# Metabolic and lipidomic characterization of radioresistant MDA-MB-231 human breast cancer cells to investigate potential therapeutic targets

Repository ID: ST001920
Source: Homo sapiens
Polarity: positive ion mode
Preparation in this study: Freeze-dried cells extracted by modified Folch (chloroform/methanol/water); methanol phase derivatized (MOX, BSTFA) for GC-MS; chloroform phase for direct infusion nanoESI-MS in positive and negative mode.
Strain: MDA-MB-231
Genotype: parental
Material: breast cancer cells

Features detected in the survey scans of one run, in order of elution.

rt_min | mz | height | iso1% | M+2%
1.84 | 735.5 | 2.4e4 | - | -
1.84 | 685.1 | 2.2e4 | - | -
1.84 | 599.8 | 2.0e4 | - | -
1.84 | 1039.6 | 1.7e4 | 82 | -
1.84 | 730.7 | 1.7e4 | - | -
1.84 | 821.0 | 2.3e4 | 60 | -
1.84 | 533.2 | 2.1e4 | - | -
1.84 | 707.5 | 2.1e4 | - | -
1.84 | 783.4 | 2.0e4 | - | -
1.84 | 1056.6 | 2.0e4 | 79 | -
1.84 | 1044.0 | 1.8e4 | - | -
1.84 | 959.8 | 1.7e4 | - | -
1.84 | 838.6 | 1.7e4 | - | -
1.84 | 814.1 | 1.7e4 | - | -
1.84 | 642.2 | 1.7e4 | - | -
1.84 | 807.7 | 1.7e4 | - | -
1.84 | 814.8 | 2.6e4 | - | -
1.84 | 817.9 | 2.2e4 | - | -
1.84 | 586.0 | 2.1e4 | - | -
1.84 | 1008.7 | 2.1e4 | - | -
1.84 | 684.1 | 2.0e4 | - | -
1.84 | 1087.5 | 2.0e4 | - | -
1.84 | 1070.1 | 1.7e4 | - | -
1.84 | 745.5 | 1.7e4 | - | -
1.84 | 911.1 | 1.6e4 | - | -
1.85 | 796.7 | 2.6e4 | - | -
1.85 | 734.3 | 2.5e4 | - | -
1.85 | 1034.6 | 2.1e4 | - | -
1.85 | 799.1 | 1.9e4 | - | -
1.85 | 833.9 | 1.7e4 | - | -
1.85 | 532.2 | 3.2e4 | - | -
1.85 | 794.6 | 2.0e4 | - | -
1.85 | 826.1 | 1.7e4 | - | -
1.85 | 831.8 | 2.1e4 | - | -
1.85 | 1088.2 | 1.8e4 | - | -
1.85 | 508.6 | 3.4e4 | - | -
1.85 | 809.3 | 2.7e4 | - | -
1.85 | 639.0 | 1.9e4 | - | -
1.85 | 703.5 | 2.2e4 | - | -
1.85 | 747.6 | 2.1e4 | - | -
1.85 | 831.4 | 1.9e4 | - | -
1.85 | 1039.5 | 1.8e4 | - | -
1.86 | 816.3 | 2.6e4 | - | -
1.86 | 791.1 | 2.2e4 | - | -
1.86 | 793.0 | 2.0e4 | - | -
1.86 | 561.2 | 1.9e4 | - | -
1.86 | 584.6 | 1.8e4 | - | -
1.86 | 1015.2 | 1.7e4 | - | -
1.86 | 798.5 | 2.5e4 | - | -
1.86 | 985.2 | 2.5e4 | 63 | -
1.86 | 1034.4 | 2.2e4 | - | -
1.86 | 676.1 | 1.9e4 | - | -
1.86 | 1038.0 | 1.9e4 | - | -
1.86 | 1015.4 | 1.8e4 | - | -
1.86 | 585.1 | 3.0e4 | - | -
1.86 | 614.9 | 2.2e4 | - | -
1.86 | 632.9 | 2.0e4 | - | -
1.86 | 775.5 | 1.9e4 | - | -
1.86 | 1040.7 | 1.8e4 | - | -
1.86 | 794.1 | 1.8e4 | - | -
1.86 | 758.2 | 3.0e4 | - | -
1.86 | 798.3 | 2.2e4 | - | -
1.86 | 782.5 | 3.5e4 | - | -
1.86 | 748.5 | 2.2e4 | - | -
1.86 | 579.7 | 2.2e4 | - | -
1.86 | 730.4 | 2.0e4 | - | -
1.86 | 707.5 | 2.0e4 | - | -
1.86 | 825.9 | 1.7e4 | - | -
1.87 | 733.2 | 2.5e4 | - | -
1.87 | 835.0 | 2.3e4 | 56 | -
1.87 | 825.3 | 2.0e4 | - | -
1.87 | 631.1 | 1.7e4 | - | -
1.87 | 792.4 | 1.7e4 | - | -
1.87 | 897.7 | 1.7e4 | - | -
1.87 | 762.5 | 3.3e4 | - | -
1.87 | 596.2 | 2.0e4 | - | -
1.87 | 565.1 | 2.0e4 | - | -
1.87 | 586.2 | 1.8e4 | - | -
1.87 | 671.7 | 1.8e4 | - | -
1.87 | 685.0 | 1.7e4 | - | -
1.87 | 818.2 | 3.0e4 | - | -
1.87 | 808.5 | 2.7e4 | - | -
1.87 | 774.6 | 2.5e4 | - | -
1.87 | 1071.8 | 2.2e4 | - | -
1.87 | 1169.1 | 1.9e4 | - | -
1.87 | 721.8 | 1.8e4 | - | -
1.87 | 601.2 | 1.7e4 | - | -
1.87 | 670.8 | 1.7e4 | - | -
1.87 | 1014.2 | 3.2e4 | - | -
1.87 | 770.4 | 1.9e4 | - | -
1.87 | 677.3 | 1.8e4 | - | -
1.87 | 945.1 | 1.7e4 | - | -
1.87 | 1028.0 | 1.6e4 | - | -
1.87 | 811.8 | 2.3e4 | - | -
1.87 | 735.6 | 2.2e4 | - | -
1.87 | 640.3 | 1.6e4 | - | -
1.88 | 720.8 | 2.7e4 | - | -
1.88 | 766.4 | 1.7e4 | 72 | -
1.88 | 562.2 | 1.7e4 | - | -
1.88 | 805.4 | 2.7e4 | - | -
